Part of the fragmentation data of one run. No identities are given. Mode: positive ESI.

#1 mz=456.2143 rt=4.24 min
456.2112:100 439.2089:22 438.2009:44 428.2233:21 335.1581:20 335.1265:24 334.8903:21 309.1953:25 298.1545:20 271.1765:22 244.1497:27 155.1158:20 154.0595:21 86.0965:34

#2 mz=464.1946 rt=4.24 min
464.1892:36 462.2009:18 379.1040:8 333.1484:12 330.1172:8 291.1766:11 290.1736:49 289.1627:34 288.1587:100 204.0727:9 203.0715:79 143.0526:14 137.0601:31 86.0959:7

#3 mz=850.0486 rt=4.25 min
809.0131:13 807.9965:100 675.9709:14 563.9667:15 543.9619:15 519.2189:8 450.2421:11 320.9285:16 299.9222:15 297.0145:8 248.9234:14 246.9239:11 245.9399:10 151.9409:8

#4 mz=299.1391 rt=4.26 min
299.1434:100 271.1483:12 269.1199:15 262.1015:23 247.0800:24 239.1180:14 225.0996:15 216.0926:9 215.0845:10 212.1303:10 166.0667:12 147.1153:10 145.0592:11 115.0606:10

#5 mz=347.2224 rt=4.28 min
347.2260:100 329.2076:22 301.1191:27 296.0426:16 283.1046:17 255.1178:34 235.1282:19 225.1680:20 215.1155:29 209.1189:19 198.0590:15 149.1325:31 133.0979:17 107.0869:18

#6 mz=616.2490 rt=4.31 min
616.2554:89 562.2603:13 441.2156:20 440.2186:100 440.1700:18 316.1807:14 311.9520:17 272.1373:23 263.1391:18 225.9332:17 184.0756:38 138.0548:14 131.0382:19 104.1080:23

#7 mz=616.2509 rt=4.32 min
616.2495:100 613.3723:18 442.2278:16 441.2223:33 440.2215:89 440.1729:13 393.9692:13 316.1687:16 301.1677:14 272.1416:21 264.1462:22 263.1391:49 229.9194:14 159.0895:15

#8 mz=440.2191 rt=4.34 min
440.2204:100 424.2204:29 350.1847:6 321.1426:6 293.1486:6 265.1576:11 262.8699:6 253.1232:16 252.1243:78 163.0768:8 139.0896:6 135.0831:11 131.0476:7 122.0371:8

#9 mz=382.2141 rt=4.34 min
382.2130:100 300.1633:9 275.1449:9 261.1218:8 251.1357:38 217.1443:13 216.1497:88 203.0519:12 176.1274:16 175.1227:29 167.0830:7 158.9966:7 127.0789:8 114.0329:7

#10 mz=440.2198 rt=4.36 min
440.2222:100 425.2281:13 424.2239:31 423.2277:6 321.1450:7 294.1519:8 293.1489:7 274.0290:6 265.1557:7 253.1253:9 252.1229:63 194.1219:7 163.0747:16 137.0615:14

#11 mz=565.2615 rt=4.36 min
565.2617:100 426.0287:11 394.1395:11 390.2185:12 389.2198:12 291.0866:16 217.1352:14 215.0878:13 201.0921:11 197.1295:14 184.0707:11 171.1469:15 118.9753:12 118.0856:15

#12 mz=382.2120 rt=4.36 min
382.2126:100 332.9284:11 317.8260:10 262.1401:13 261.1308:15 251.1387:42 249.1990:9 231.0521:16 218.1598:10 216.1509:88 176.1295:11 175.1219:34 122.0384:17 108.0459:11

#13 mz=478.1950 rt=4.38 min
478.1975:19 461.2391:9 397.0396:7 312.1313:100 300.1483:9 299.1354:28 257.1273:12 221.0851:9 184.0778:13 172.0241:7 151.0792:8 146.1009:10 122.1009:7 99.0464:9

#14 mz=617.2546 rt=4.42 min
617.2620:64 615.3278:22 615.2563:21 581.3152:34 540.0123:29 441.2302:21 440.2162:100 264.1464:36 263.1391:54 257.1111:21 245.9340:25 184.0695:47 154.1064:20 104.1073:45

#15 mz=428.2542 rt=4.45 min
428.2540:100 426.2427:22 425.2183:5 299.1315:5 280.1796:6 279.1720:16 277.1533:5 263.1465:4 244.1426:4 242.1310:4 155.1145:4 134.0941:4 122.0942:5 97.0771:7

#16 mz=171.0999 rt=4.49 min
171.0999:100 152.9344:8 146.9942:7 142.0159:8 135.1214:11 132.9608:11 131.9361:6 130.0621:11 116.0699:10 111.0786:6 109.1005:8 100.9899:8 97.9942:7 84.9518:9

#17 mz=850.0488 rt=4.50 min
850.0399:17 847.2760:7 810.0250:14 809.0093:19 807.9977:100 807.7399:9 697.8986:8 675.9861:14 424.2187:16 401.9444:8 270.2733:8 245.9342:15 183.1507:8 138.0661:9

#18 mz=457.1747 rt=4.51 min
455.2030:21 454.2117:19 441.2317:18 440.2187:33 440.1751:24 298.1537:100 296.9049:18 275.1067:24 274.1588:18 240.1215:23 233.1336:43 224.1279:22 144.0831:25 139.0874:18

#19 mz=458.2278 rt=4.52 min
458.2313:100 440.2221:61 438.2068:22 299.1571:16 273.0918:17 268.1067:19 265.1501:24 253.1591:22 233.1300:35 224.1341:15 203.9858:17 159.1130:16 148.0527:20 135.0785:16

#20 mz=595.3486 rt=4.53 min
595.3447:38 593.3447:13 592.3295:30 470.2684:11 463.4409:13 417.9764:16 361.1492:12 345.1833:20 240.0790:12 227.1134:13 193.1006:11 186.0777:11 184.0737:100 128.0690:11

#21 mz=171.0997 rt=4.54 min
171.0992:100 155.1100:8 153.1278:9 153.0917:9 147.0019:15 146.0243:8 140.0232:9 139.1103:9 131.9751:8 131.9245:12 114.0688:11 107.0872:9 106.0184:13 85.9461:14

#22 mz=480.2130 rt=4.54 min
480.2168:82 478.2464:28 464.2116:26 453.2230:20 452.2141:100 428.2553:40 379.2199:18 352.9938:18 264.1450:19 251.1437:37 240.1204:21 223.0150:18 203.0795:20 164.1094:21

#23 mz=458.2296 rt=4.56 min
458.2293:100 442.2277:13 441.2146:21 440.2194:65 424.2288:11 393.1050:11 272.1780:27 233.1297:77 214.9668:10 205.1385:25 181.0849:13 163.0774:31 162.0921:15 139.0863:19

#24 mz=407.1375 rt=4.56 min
407.1348:100 402.8993:18 364.0892:29 347.8408:21 346.0845:28 320.0401:26 318.0520:42 316.1465:18 298.1589:24 286.0249:90 258.0303:37 224.0714:20 195.0681:17 123.0484:18

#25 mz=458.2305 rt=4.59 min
458.2323:78 456.2582:14 441.2256:21 440.2170:100 412.2267:20 307.1353:7 288.1736:9 280.1220:20 273.1845:8 234.1363:13 233.1292:89 213.0881:7 169.0959:9 163.0762:20

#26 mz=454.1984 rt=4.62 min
454.1980:83 440.2180:100 436.1827:24 412.2242:33 277.1431:47 274.1494:20 273.1965:20 272.1716:23 270.1219:38 259.1309:26 255.1097:18 233.1295:63 205.1350:25 163.0789:45

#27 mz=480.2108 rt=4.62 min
480.2104:100 478.2757:17 347.1255:20 344.2818:16 318.1405:16 304.1909:23 303.1770:16 302.1778:55 287.2019:21 287.1460:17 224.8541:18 201.0458:20 163.1126:18 86.0972:23

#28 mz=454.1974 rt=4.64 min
454.1955:42 440.2172:100 437.1922:19 436.1857:32 412.2268:27 280.1186:17 242.1328:19 237.1933:17 233.1276:72 232.1441:18 228.1838:17 163.0756:69 141.0679:22 134.0977:24

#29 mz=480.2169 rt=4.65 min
480.2134:43 478.2113:26 460.1923:13 453.2143:13 434.2044:31 305.2021:19 304.1891:49 303.1769:37 302.1770:100 226.9895:12 189.0986:12 163.0973:12 123.0435:14 86.0966:32

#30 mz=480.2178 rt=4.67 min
480.2176:86 478.2089:82 344.1931:22 326.9102:26 305.1826:31 304.1897:86 302.1762:100 301.1632:54 287.2094:23 205.1169:23 191.1112:27 127.0329:21 123.0463:24 86.0972:61

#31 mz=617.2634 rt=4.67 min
598.3141:31 558.0123:28 540.0109:35 481.2234:28 480.2218:39 479.1990:31 478.2014:30 438.2015:35 299.1421:23 290.9240:27 269.9338:37 267.9429:31 184.0728:100 121.0252:25

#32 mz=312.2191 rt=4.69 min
312.2193:100 310.2202:17 297.1292:18 253.1405:17 227.0625:17 221.0435:20 187.0992:20 175.9940:21 141.0222:24 139.1141:16 130.1202:18 107.0842:18 85.0298:45 81.0683:18

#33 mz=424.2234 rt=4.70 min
424.2236:100 422.1924:6 306.1219:6 279.1703:6 263.1362:8 256.1492:7 250.1320:13 249.1246:36 243.1377:25 242.1252:6 233.1333:6 215.1200:7 113.0719:7 97.0746:9

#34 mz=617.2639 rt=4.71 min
615.2440:37 598.3131:28 481.2124:50 480.2166:75 478.2005:47 475.9964:29 393.9735:33 318.1650:47 291.1342:36 285.1260:43 270.9174:35 229.0973:27 184.0762:100 104.1046:50

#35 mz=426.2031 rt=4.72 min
426.2039:100 424.2227:42 424.1644:3 398.2088:10 305.1132:9 279.1717:4 272.1394:6 263.1451:3 261.1242:5 256.1429:5 250.1300:7 249.1224:21 243.1378:10 113.0704:4

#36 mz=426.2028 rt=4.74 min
426.2024:100 424.2239:31 399.2119:5 398.2080:17 306.1170:4 305.1147:19 274.1554:5 261.1211:8 256.1472:6 249.1221:15 243.1331:6 242.1273:3 220.0965:3 187.1241:3

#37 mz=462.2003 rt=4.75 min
462.1991:100 369.1057:15 315.1293:24 260.1306:12 236.0229:15 232.0959:12 216.0930:20 213.1207:15 162.9946:14 155.0348:12 147.0564:13 133.0668:14 124.0424:13 123.1168:14

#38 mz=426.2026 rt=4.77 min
426.2033:100 424.2243:67 398.2090:25 305.1154:22 274.1610:4 262.1276:6 261.1269:15 256.1462:20 249.1217:9 243.1385:16 242.1250:6 163.0741:7 153.0632:6 134.0984:5

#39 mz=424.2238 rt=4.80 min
424.2251:100 398.2036:20 385.6631:8 365.1904:7 305.1167:8 277.1712:8 261.1219:7 258.0948:8 256.1466:19 243.1379:30 242.1297:14 216.1228:8 215.1189:8 132.0823:7

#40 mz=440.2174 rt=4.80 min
440.2184:100 438.2007:19 438.1722:23 412.2256:38 339.0639:20 272.1801:25 250.1051:21 226.1429:16 224.1279:25 189.1065:32 155.0382:16 152.0711:25 124.1010:15 123.0449:15

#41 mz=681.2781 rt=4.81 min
649.2648:8 647.5253:7 430.1668:25 429.1635:45 408.1663:7 300.1440:10 299.1404:100 284.1167:7 271.1558:7 268.1176:7 241.1971:8 241.1282:8 225.1034:21 120.0812:9

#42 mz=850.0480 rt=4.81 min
850.0439:16 810.0074:9 809.0356:22 807.9980:100 675.9775:9 480.2067:16 451.9474:12 357.9595:8 331.1767:8 321.9263:9 313.1450:12 271.0877:8 234.9586:12 86.0969:13

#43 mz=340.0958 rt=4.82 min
340.0981:77 305.1039:14 280.0710:19 243.1107:21 213.0493:13 212.0492:62 205.0007:20 200.9938:13 185.0092:19 184.0549:23 183.0207:40 157.0209:16 155.0260:100 140.0217:13

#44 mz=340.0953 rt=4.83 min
340.0964:100 324.0653:12 296.0219:12 233.0345:14 212.0471:66 196.9563:13 184.0531:11 183.0261:31 177.0202:13 164.1114:11 162.0012:14 159.0024:11 157.0212:38 155.0247:98

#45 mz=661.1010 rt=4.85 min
615.1324:36 614.1384:34 613.1179:100 612.1204:33 611.1204:64 402.0973:98 400.0827:33 356.0893:57 214.0698:45 212.0484:69 185.0550:58 184.0512:52 155.0245:45 152.0275:35

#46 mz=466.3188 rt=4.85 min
464.2180:100 448.3249:8 430.2923:13 414.2965:10 404.6589:8 400.1170:10 319.2381:14 286.1634:12 285.1356:9 209.1291:13 200.0658:8 174.9378:9 133.1069:10 110.0702:8

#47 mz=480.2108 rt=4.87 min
480.2102:100 478.1982:41 443.1703:12 431.5219:9 417.1920:10 390.0603:9 315.2099:10 315.1450:11 309.1779:10 307.1468:9 302.1744:10 301.1196:11 285.3108:11 251.0889:10

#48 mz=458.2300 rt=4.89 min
456.2068:40 438.2084:40 430.2307:36 412.2257:46 332.1649:68 281.1483:55 263.1403:50 253.1536:35 252.1220:100 250.1104:34 235.1468:32 233.1250:60 224.1304:29 135.0828:36

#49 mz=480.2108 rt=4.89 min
480.2094:100 478.2206:15 462.1991:22 439.2217:19 435.0521:17 427.0080:20 358.2910:15 306.2083:50 303.1876:17 295.1923:19 286.1244:16 205.1331:18 184.0701:32 123.0403:26

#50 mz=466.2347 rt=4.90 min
466.2342:100 464.2177:69 464.1468:8 454.1736:7 299.1566:11 298.1560:35 286.1547:7 285.1499:18 284.1410:13 267.1385:6 228.0935:7 215.1178:23 163.0767:9 147.1150:7

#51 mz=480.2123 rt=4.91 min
480.2108:56 478.2493:22 478.1992:33 400.1639:21 389.0588:14 381.1093:14 375.9777:18 318.9986:19 307.2043:15 306.2070:100 266.1476:16 257.1369:15 184.0851:16 119.0912:13

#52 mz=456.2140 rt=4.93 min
456.2168:100 454.2042:38 453.6691:26 439.2100:25 438.1989:80 428.2146:35 419.2050:22 399.0819:23 345.0770:23 338.7369:23 253.1581:46 231.1121:29 163.0782:43 137.0609:28

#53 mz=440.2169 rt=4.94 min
440.2157:100 438.2193:13 438.1957:16 424.2210:11 423.2116:14 422.2380:10 412.2227:16 316.1627:20 252.1219:17 243.1752:10 224.1252:18 163.0785:17 153.0651:10 131.0677:13

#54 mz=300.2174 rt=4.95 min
300.2197:100 283.2656:5 254.2222:5 235.0862:6 230.1381:4 212.9279:5 188.0936:30 147.1177:5 143.0741:5 142.0861:32 129.0794:4 128.0702:99 100.0737:5 85.0280:15

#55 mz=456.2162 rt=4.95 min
456.2153:18 441.2163:18 438.2040:100 363.1265:16 316.1525:16 279.1325:25 263.1555:19 261.1302:16 250.1138:23 222.1170:18 202.1089:16 163.0768:27 148.0524:21 121.0632:17

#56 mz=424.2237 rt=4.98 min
424.2277:100 395.9467:11 298.9019:8 284.1263:7 261.1266:11 256.1434:26 249.1270:7 245.1486:9 243.1369:44 172.9651:9 161.1020:7 149.0608:8 137.0624:7 121.0270:11

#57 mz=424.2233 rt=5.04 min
424.2268:100 277.2159:10 262.1333:15 257.1635:8 256.1423:19 249.1092:8 243.1343:11 227.1159:26 224.1292:9 201.1029:14 192.0885:8 191.1477:8 173.1085:12 95.0594:10

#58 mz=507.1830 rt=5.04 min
505.2073:35 444.1569:28 443.1454:100 344.1479:46 343.1423:23 334.2109:23 333.1896:32 332.1870:57 329.1781:32 211.9274:28 194.1586:25 151.0393:40 136.9230:52 86.0945:30

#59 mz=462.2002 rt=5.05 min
462.2020:100 380.0547:7 357.0338:8 345.1374:10 315.0464:7 296.1396:7 289.1355:9 281.0047:7 263.1377:7 228.1186:8 195.0890:7 184.0732:7 155.0958:8 131.0024:8

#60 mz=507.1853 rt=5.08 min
502.1724:19 484.1714:20 444.1353:16 443.1387:100 406.1747:15 363.1987:18 329.1773:21 300.1459:19 299.1451:23 229.9427:18 177.9562:17 136.9222:50 121.1048:14 113.9666:25

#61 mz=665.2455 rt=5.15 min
616.1220:28 614.1385:30 598.3099:22 427.1815:23 333.1061:65 316.1369:32 315.1355:100 315.0987:26 232.0858:41 229.1026:29 225.1001:21 205.0947:22 188.0725:51 160.0793:21

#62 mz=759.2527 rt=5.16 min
538.1759:11 537.1694:39 520.1611:28 519.1555:94 475.1597:27 431.1776:16 315.0750:41 279.0549:15 272.0881:12 271.0858:100 254.0755:20 253.0755:90 235.0658:69 163.0411:21

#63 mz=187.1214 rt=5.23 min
187.1227:100 182.0399:19 169.1285:17 163.1548:15 159.9704:13 155.0594:19 148.0689:15 134.9712:18 127.0849:14 119.9569:15 116.9546:25 114.0388:16 111.0816:13 107.9538:14

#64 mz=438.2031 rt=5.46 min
436.2303:49 430.1986:53 424.2195:72 422.2099:69 316.1780:54 307.0416:47 256.1403:83 255.0532:44 230.1237:45 229.1170:44 224.1324:100 216.8642:45 201.1036:67 116.0655:60

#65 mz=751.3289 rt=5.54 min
721.4951:12 455.1880:39 454.1784:100 425.2240:24 424.2265:95 329.1126:12 328.1140:94 297.1508:13 286.1036:34 274.0982:37 273.0917:58 272.0876:16 120.0823:18 110.0751:11

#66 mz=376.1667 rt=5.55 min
374.0804:14 330.1270:36 299.1594:25 298.1587:100 297.1465:19 282.1239:19 272.0785:22 268.1088:12 251.0822:11 240.1171:22 234.0774:12 157.0251:11 149.0846:13 132.0831:10

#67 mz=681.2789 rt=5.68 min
674.8514:14 430.1659:41 429.1670:74 406.2308:12 405.2254:13 355.1687:21 300.1412:23 299.1408:100 226.1145:31 225.1025:13 213.0859:11 129.1025:18 110.0708:19 101.1106:15

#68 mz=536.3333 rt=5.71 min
534.3123:14 519.3306:10 519.2700:4 518.3175:19 517.3168:19 516.3059:57 405.2233:4 231.0095:5 213.9888:5 198.0581:6 184.0737:100 124.9978:7 104.1062:6 86.0960:7

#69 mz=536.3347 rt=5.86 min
536.3403:52 534.3201:10 518.3242:32 518.2696:11 516.3055:27 425.0083:8 413.3477:8 302.9197:8 251.0221:10 185.0827:10 184.0731:100 166.0701:8 104.1085:30 86.0946:14

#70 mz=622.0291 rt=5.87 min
622.0316:100 620.3970:6 558.0420:4 540.0065:7 444.3766:5 329.9562:4 325.1190:24 299.1273:4 287.9478:4 274.9272:3 272.9367:3 245.9329:3 243.9426:4 85.0310:4

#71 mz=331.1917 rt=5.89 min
303.9554:32 271.1966:100 261.1458:26 251.0846:31 215.1442:25 215.1066:34 213.9580:32 187.1459:25 173.1321:36 157.1351:36 152.0977:32 123.1540:32 123.0411:27 85.0287:48

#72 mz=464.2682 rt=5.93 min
464.2749:100 446.2599:91 428.2425:26 289.1110:22 285.1854:54 268.2630:43 227.0861:27 207.1760:24 189.1657:40 166.1667:21 165.1653:70 147.1174:21 124.1240:23 109.1064:21

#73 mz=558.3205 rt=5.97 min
558.3125:100 556.2953:13 541.3118:15 540.3080:28 523.3253:10 504.3120:13 500.2614:13 499.2424:23 414.6633:13 375.2517:39 211.0851:15 184.0751:60 146.9778:16 104.1073:37

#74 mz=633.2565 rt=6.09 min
633.2563:100 429.1669:6 327.1344:9 326.1230:6 300.1463:17 299.1409:65 269.1263:6 255.1162:10 241.1320:7 240.1288:7 237.1033:6 224.1024:6 197.1075:6 190.0839:7

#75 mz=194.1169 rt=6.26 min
194.1189:100 175.1134:4 166.0834:11 159.0689:10 159.0048:5 152.9455:6 151.0624:31 147.0554:6 135.0444:7 134.0618:12 97.9939:6 81.9311:5

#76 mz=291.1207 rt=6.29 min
291.1212:100 289.2420:10 289.1590:10 247.1890:9 244.1697:13 209.1144:9 180.1494:9 162.0109:8 154.0386:11 142.1126:11 123.0424:8 121.0627:8 111.1144:11 108.0925:14

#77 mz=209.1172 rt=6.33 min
193.0837:8 187.0035:25 185.0506:14 183.0356:19 183.0120:18 175.7926:15 168.9494:16 168.9253:12 167.0459:12 153.0564:100 139.9878:14 99.0003:16

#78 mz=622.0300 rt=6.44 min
622.0308:100 558.0150:9 540.0087:13 393.9759:6 387.2477:4 335.2197:5 311.9558:6 289.9448:6 287.9447:4 247.9391:4 245.9368:5 243.9420:4 215.0912:4 125.9887:5

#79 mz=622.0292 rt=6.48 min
622.0325:100 559.0177:3 540.0090:10 477.9935:6 415.9688:3 336.9557:3 288.9276:3 287.9461:4 269.9373:3 267.9389:3 245.9375:6 228.9104:4 217.1193:3 141.0157:4

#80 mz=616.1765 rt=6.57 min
616.1769:100 614.1731:10 559.1722:14 558.1620:18 557.1636:83 499.1472:6 498.1499:48 497.1473:11 495.1483:8 483.1229:11 483.0383:7 274.9286:8 245.9387:6 193.0861:6

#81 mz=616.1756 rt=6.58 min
616.1788:100 614.1927:11 559.1676:10 558.1614:16 557.1631:42 500.1628:6 499.1511:21 498.1491:43 497.1356:16 485.8508:6 470.1156:5 409.1260:6 231.0320:5 227.9224:6

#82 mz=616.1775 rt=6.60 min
616.1770:100 614.1904:8 559.1740:7 558.1713:22 557.1605:34 499.1420:9 498.1511:69 497.1417:14 496.1509:10 483.1223:10 271.2278:9 229.9182:7 228.9101:11 225.9306:9

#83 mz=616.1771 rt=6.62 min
616.1764:100 558.1722:14 557.1546:32 531.2186:7 499.1556:15 498.1463:32 497.1706:7 497.1319:10 496.1504:13 471.1228:7 227.9257:8 186.9686:10 169.0956:9 141.0722:8

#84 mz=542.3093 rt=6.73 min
542.3162:44 525.2938:31 524.3116:61 506.2788:26 488.2792:28 458.2632:48 451.4922:22 440.2587:21 408.3162:27 391.3158:21 265.2703:28 264.2694:100 250.0519:23 184.0762:83

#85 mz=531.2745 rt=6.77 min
531.2745:10 411.1810:3 397.2046:3 307.1241:1 264.1329:1 263.1289:10 243.1000:2 135.0792:3 133.0654:13 120.0900:10 119.0857:100 118.0867:2 111.0441:2 83.0488:1

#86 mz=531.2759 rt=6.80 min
529.3035:16 495.3035:14 430.1546:14 415.2119:37 376.1856:14 281.1411:14 184.0752:14 157.0148:13 133.0644:26 124.9943:15 120.0863:42 119.0863:100 118.0857:40 116.0698:14

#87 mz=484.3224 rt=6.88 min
482.2877:9 481.2243:9 442.3518:10 442.3190:8 441.3349:22 440.3295:100 440.2555:7 427.0892:9 381.2574:14 363.2415:15 346.3509:9 335.2496:20 186.1062:13 185.0980:24

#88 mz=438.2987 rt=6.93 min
438.3014:92 399.2364:8 325.1320:6 303.1378:6 255.0422:7 185.0758:6 184.0733:100 142.0210:8 140.0225:6 124.9977:14 121.1006:10 113.0592:5 111.0950:6 86.0975:13

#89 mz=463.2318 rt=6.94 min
429.2980:14 288.2010:11 287.2019:24 231.1395:4 217.1230:5 205.1230:21 192.1126:5 191.1068:13 184.0739:100 149.0607:8 141.0208:4 125.0005:11 104.1070:30 86.0972:7

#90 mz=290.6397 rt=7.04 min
260.0196:36 246.0739:33 240.1033:93 239.0893:28 230.8111:30 193.0526:50 189.0151:30 184.0764:36 180.9575:26 166.0629:33 162.9411:26 137.1312:32 124.9999:100 86.0960:32

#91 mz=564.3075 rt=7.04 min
564.3113:100 521.2972:15 505.2309:25 459.2599:12 450.0446:12 420.7455:11 406.0891:11 397.0804:11 360.2622:11 293.9326:11 253.1436:14 218.9012:11 184.0721:48 146.9797:20

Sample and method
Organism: Homo sapiens
Acquired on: maXis 4G
Preparation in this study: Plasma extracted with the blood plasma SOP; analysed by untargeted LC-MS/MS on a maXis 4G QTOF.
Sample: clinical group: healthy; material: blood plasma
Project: Nobel twin study blood plasma
Repository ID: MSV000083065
